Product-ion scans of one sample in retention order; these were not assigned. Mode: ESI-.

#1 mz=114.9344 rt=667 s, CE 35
low, ≤ 5 %	68.995
high, > 25 %	97.931,114.934

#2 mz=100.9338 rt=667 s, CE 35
low, ≤ 5 %	58.030
high, > 25 %	84.931

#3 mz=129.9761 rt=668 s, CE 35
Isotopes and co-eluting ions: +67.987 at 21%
high, > 25 %	61.988

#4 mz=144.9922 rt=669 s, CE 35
mid, 5–25 %	99.925
high, > 25 %	100.933

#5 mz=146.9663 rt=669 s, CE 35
mid, 5–25 %	100.933,102.932,102.937
high, > 25 %	61.988

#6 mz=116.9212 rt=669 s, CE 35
mid, 5–25 %	100.925
high, > 25 %	99.925

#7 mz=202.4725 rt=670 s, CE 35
low, ≤ 5 %	66.999,117.019
mid, 5–25 %	100.926,100.933,116.995,117.928,154.992,182.987
high, > 25 %	99.925,116.928

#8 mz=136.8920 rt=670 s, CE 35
low, ≤ 5 %	63.887,66.999,89.962,124.022
mid, 5–25 %	93.034,99.925,116.995
high, > 25 %	136.891

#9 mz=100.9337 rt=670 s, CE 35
high, > 25 %	83.931,100.933

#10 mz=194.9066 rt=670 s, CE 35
mid, 5–25 %	104.929,113.021,114.027,116.995,118.924,128.995,132.867,154.992,174.999
high, > 25 %	116.928,130.992,176.895,177.902,194.905

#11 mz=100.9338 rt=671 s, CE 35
mid, 5–25 %	83.930
high, > 25 %	84.931

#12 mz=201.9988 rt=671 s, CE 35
mid, 5–25 %	99.925,100.926
high, > 25 %	116.928

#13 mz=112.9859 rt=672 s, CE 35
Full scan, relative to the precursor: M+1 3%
high, > 25 %	68.995

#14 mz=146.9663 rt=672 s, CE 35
mid, 5–25 %	100.933,102.932,102.938
high, > 25 %	61.988

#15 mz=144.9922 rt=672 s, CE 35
mid, 5–25 %	99.926
high, > 25 %	100.933

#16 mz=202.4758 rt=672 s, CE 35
low, ≤ 5 %	108.990
mid, 5–25 %	100.926,100.933,116.995,117.928,154.992,182.987
high, > 25 %	99.925,116.928

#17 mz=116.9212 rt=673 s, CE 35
mid, 5–25 %	100.925
high, > 25 %	99.925

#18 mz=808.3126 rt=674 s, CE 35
high, > 25 %	106.026,117.979,142.125,163.901,195.891,342.770,439.199,558.603,664.775

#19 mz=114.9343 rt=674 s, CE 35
mid, 5–25 %	68.995
high, > 25 %	97.931,114.934

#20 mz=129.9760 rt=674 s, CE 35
high, > 25 %	61.988

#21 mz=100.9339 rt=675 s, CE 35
high, > 25 %	83.930,100.933

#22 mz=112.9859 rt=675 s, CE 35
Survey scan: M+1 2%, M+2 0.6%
high, > 25 %	68.995

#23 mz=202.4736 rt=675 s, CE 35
low, ≤ 5 %	92.995
mid, 5–25 %	61.988,100.926,100.933,108.990,117.928,154.992,182.987
high, > 25 %	99.925,116.928,116.995

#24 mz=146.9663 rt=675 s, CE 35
mid, 5–25 %	100.933,102.932,102.938
high, > 25 %	61.988

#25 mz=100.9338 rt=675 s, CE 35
low, ≤ 5 %	58.029
high, > 25 %	84.931

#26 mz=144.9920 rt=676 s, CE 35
mid, 5–25 %	99.926
high, > 25 %	100.933

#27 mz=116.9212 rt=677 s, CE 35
mid, 5–25 %	100.925
high, > 25 %	99.925

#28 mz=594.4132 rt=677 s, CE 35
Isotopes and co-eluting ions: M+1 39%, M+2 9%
high, > 25 %	76.998,135.005,162.180,248.289,288.720,313.231,322.193,324.990,361.115,413.352,449.859,548.405

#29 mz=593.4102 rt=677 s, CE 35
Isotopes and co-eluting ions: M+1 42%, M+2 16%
mid, 5–25 %	146.986,232.163,301.954,314.149,365.310,368.996,420.253,445.495,468.149,526.539
high, > 25 %	303.180,321.191,342.981,547.403

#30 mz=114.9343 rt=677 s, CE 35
mid, 5–25 %	68.995
high, > 25 %	97.931,114.934

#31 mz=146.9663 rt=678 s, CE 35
low, ≤ 5 %	102.937
mid, 5–25 %	100.933,102.932
high, > 25 %	61.988

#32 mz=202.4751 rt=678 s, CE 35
mid, 5–25 %	100.926,100.933,117.928,154.992,182.987
high, > 25 %	99.925,116.928,116.995

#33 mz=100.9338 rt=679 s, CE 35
high, > 25 %	83.930,100.933

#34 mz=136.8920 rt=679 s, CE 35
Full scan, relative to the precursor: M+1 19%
low, ≤ 5 %	51.943,66.999,101.924,116.995
mid, 5–25 %	93.034
high, > 25 %	99.925,136.891

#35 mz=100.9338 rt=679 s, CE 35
low, ≤ 5 %	83.930
mid, 5–25 %	58.030
high, > 25 %	84.931

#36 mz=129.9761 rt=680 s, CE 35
high, > 25 %	61.988

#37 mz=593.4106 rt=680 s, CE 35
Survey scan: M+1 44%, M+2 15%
mid, 5–25 %	147.072,243.915,257.823,292.888,306.665,404.978,426.980,478.885,502.252
high, > 25 %	303.182,321.193,547.403

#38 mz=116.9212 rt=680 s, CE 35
mid, 5–25 %	100.925
high, > 25 %	99.925

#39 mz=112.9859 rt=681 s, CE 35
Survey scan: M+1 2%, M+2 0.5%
high, > 25 %	68.995

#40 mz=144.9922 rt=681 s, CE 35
mid, 5–25 %	99.925
high, > 25 %	100.933

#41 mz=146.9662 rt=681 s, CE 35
low, ≤ 5 %	102.938
mid, 5–25 %	100.933,102.932
high, > 25 %	61.988

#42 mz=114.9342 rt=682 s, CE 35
low, ≤ 5 %	71.014
high, > 25 %	97.931,114.934

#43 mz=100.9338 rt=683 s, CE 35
high, > 25 %	83.930,100.933

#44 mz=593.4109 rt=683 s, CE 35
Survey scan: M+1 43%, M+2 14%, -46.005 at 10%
mid, 5–25 %	112.985,264.990,314.985,334.991,342.981,352.985,362.985,364.983,378.313,389.002,571.792
high, > 25 %	303.181,321.192,547.403

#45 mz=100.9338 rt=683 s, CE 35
low, ≤ 5 %	73.041
mid, 5–25 %	83.931
high, > 25 %	84.931

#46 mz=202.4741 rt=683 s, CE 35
low, ≤ 5 %	73.029
mid, 5–25 %	100.926,100.933,117.928,154.992,182.987
high, > 25 %	99.925,116.928,116.995

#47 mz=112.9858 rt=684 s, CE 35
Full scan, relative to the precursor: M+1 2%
high, > 25 %	68.995

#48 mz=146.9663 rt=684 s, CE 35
low, ≤ 5 %	102.937
mid, 5–25 %	100.933,102.932
high, > 25 %	61.988

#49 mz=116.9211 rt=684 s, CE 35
mid, 5–25 %	100.925
high, > 25 %	99.925

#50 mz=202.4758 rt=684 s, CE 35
low, ≤ 5 %	146.081
mid, 5–25 %	100.926,100.933,116.995,117.928,154.993,182.987
high, > 25 %	99.925,116.928

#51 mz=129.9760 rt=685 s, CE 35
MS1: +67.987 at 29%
high, > 25 %	61.988

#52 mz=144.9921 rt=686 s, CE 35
mid, 5–25 %	99.926
high, > 25 %	100.933

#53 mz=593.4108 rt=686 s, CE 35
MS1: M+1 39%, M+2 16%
mid, 5–25 %	85.084,182.988,242.726,314.986,320.994,421.824,439.055,525.619,533.791
high, > 25 %	303.181,321.191,547.402

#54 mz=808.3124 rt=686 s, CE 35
high, > 25 %	97.896,189.964,253.020,321.792,479.892,485.103,582.636,757.521

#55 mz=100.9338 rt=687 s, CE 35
high, > 25 %	83.931,100.933

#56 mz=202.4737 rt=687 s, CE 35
low, ≤ 5 %	61.988
mid, 5–25 %	75.005,99.925,100.926,100.933,117.928,154.992,182.987
high, > 25 %	116.928,116.995

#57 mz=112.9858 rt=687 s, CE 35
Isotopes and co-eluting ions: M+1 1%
high, > 25 %	68.995

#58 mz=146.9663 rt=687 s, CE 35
low, ≤ 5 %	102.937
mid, 5–25 %	100.933,102.932
high, > 25 %	61.988

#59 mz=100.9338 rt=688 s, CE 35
low, ≤ 5 %	58.030
mid, 5–25 %	83.931
high, > 25 %	84.931

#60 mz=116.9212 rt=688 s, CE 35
mid, 5–25 %	100.925
high, > 25 %	99.925

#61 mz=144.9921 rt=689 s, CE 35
mid, 5–25 %	99.925
high, > 25 %	100.933

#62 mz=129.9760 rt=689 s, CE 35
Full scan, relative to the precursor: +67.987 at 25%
high, > 25 %	61.988

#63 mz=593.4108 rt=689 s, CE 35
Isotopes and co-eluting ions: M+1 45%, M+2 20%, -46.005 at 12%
mid, 5–25 %	87.108,179.096,302.988,401.285,552.989
high, > 25 %	321.192,547.403

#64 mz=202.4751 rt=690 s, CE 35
mid, 5–25 %	99.925,100.925,100.933,108.990,116.995,117.928,154.992,182.987
high, > 25 %	116.928

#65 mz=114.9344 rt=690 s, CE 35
low, ≤ 5 %	71.013
mid, 5–25 %	68.995
high, > 25 %	97.931,114.934

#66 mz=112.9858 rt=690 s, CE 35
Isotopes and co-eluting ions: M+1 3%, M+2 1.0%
high, > 25 %	68.995

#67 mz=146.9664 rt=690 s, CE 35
low, ≤ 5 %	100.933
mid, 5–25 %	102.932
high, > 25 %	61.988

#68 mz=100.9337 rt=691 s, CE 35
high, > 25 %	83.930,100.933

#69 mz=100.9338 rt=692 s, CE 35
mid, 5–25 %	58.030,83.931
high, > 25 %	84.931

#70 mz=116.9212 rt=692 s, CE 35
mid, 5–25 %	100.926
high, > 25 %	99.925

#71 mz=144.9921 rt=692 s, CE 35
mid, 5–25 %	99.926
high, > 25 %	100.933

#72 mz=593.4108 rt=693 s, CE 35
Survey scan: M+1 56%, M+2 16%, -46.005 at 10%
mid, 5–25 %	233.763,269.310,303.180,335.721,380.977,388.230,408.967,446.827,476.384
high, > 25 %	321.191,547.403

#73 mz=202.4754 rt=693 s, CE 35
low, ≤ 5 %	108.990
mid, 5–25 %	99.925,100.926,100.933,116.995,117.928,154.992,182.987
high, > 25 %	116.928

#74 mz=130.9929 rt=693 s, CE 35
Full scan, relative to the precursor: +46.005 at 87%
low, ≤ 5 %	69.034
mid, 5–25 %	61.988,68.998,87.045,97.931,130.992
high, > 25 %	98.939,113.926

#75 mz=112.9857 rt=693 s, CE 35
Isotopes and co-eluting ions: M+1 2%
high, > 25 %	68.995

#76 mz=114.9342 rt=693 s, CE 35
mid, 5–25 %	68.995,71.014
high, > 25 %	97.931,114.934

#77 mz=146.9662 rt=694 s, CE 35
low, ≤ 5 %	100.933
mid, 5–25 %	102.932
high, > 25 %	61.988

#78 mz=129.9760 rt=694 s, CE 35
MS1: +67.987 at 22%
high, > 25 %	61.988

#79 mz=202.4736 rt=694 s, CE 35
low, ≤ 5 %	108.990
mid, 5–25 %	75.005,100.926,100.933,116.995,117.928,154.992,182.987
high, > 25 %	99.925,116.928

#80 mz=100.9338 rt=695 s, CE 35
high, > 25 %	83.931,100.933

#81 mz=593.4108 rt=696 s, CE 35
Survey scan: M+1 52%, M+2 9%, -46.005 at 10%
mid, 5–25 %	76.082,88.018,103.019,107.089,200.789,389.002,456.246,497.423,525.812,528.930
high, > 25 %	303.181,321.191,547.403

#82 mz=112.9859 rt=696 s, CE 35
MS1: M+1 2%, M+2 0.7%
high, > 25 %	68.995

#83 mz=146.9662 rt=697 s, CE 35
mid, 5–25 %	102.932
high, > 25 %	61.988

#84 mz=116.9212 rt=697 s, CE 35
mid, 5–25 %	100.925
high, > 25 %	99.925

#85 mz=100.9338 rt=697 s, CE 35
low, ≤ 5 %	74.024
mid, 5–25 %	83.930
high, > 25 %	84.931

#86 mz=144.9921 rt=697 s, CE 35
mid, 5–25 %	99.925
high, > 25 %	100.933

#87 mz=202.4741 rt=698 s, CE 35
mid, 5–25 %	75.005,99.925,100.926,100.933,117.928,154.992,182.987
high, > 25 %	116.928,116.995

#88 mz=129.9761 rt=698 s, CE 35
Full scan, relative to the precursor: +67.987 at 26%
high, > 25 %	61.988

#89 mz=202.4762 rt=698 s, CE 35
low, ≤ 5 %	75.005,108.990
mid, 5–25 %	99.925,100.925,100.933,117.928,154.992,182.987
high, > 25 %	116.928,116.995

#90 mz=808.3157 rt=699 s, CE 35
high, > 25 %	95.897,99.896,99.942,114.980,119.990,130.993,148.075,150.190,152.176,164.846,220.855,239.275,601.804

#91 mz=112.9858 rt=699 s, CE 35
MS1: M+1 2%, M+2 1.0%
high, > 25 %	68.995

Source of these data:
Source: Homo sapiens
Acquired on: Thermo Orbitrap Fusion Lumos Tribrid
Method: reversed-phase negative mode
Clinical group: leukemia
Material: pre-infusion CD19 CAR-T cells
Sample: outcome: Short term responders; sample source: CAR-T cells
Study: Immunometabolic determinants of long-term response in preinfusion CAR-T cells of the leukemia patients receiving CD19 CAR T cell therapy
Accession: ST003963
